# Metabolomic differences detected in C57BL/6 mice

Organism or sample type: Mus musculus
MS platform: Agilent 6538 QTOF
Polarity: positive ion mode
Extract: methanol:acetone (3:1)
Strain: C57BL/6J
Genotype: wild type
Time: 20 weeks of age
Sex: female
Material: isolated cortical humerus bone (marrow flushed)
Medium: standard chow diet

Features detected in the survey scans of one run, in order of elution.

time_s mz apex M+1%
1162 236.846 1.5e3 -
1163 130.998 3.1e3 -
1163 208.911 1.8e3 -
1165 295.147 2.9e3 -
1165 161.977 1.8e3 -
1165 109.099 1.8e3 -
1165 116.102 1.6e3 -
1165 204.889 1.3e3 -
1165 316.794 1.2e3 -
1165 321.236 1.1e3 -
1166 117.931 2.8e3 -
1166 111.943 2.8e3 -
1167 130.922 2.9e3 -
1167 125.984 2.2e3 -
1167 190.927 1.4e3 -
1169 102.937 3.2e3 -
1169 1243.957 2.6e3 -
1169 208.906 2.4e3 -
1169 183.971 1.8e3 -
1170 158.972 3.0e3 -
1170 139.959 1.3e3 -
1170 425.210 1.3e3 -
1170 217.857 1.1e3 -
1173 266.954 1.4e3 -
1173 167.913 1.3e3 -
1176 226.948 2.0e3 -
1176 301.134 1.9e3 -
1176 259.125 1.4e3 -
1176 276.909 1.2e3 -
1177 196.962 1.5e3 -
1177 305.148 1.5e3 -
1177 133.008 1.5e3 -
1177 267.261 1.2e3 -
1177 198.909 1.2e3 -
1178 230.884 5.5e3 -
1178 193.923 4.3e3 -
1178 168.951 2.8e3 -
1178 126.961 2.3e3 -
1178 320.251 1.3e3 -
1178 214.136 1.2e3 -
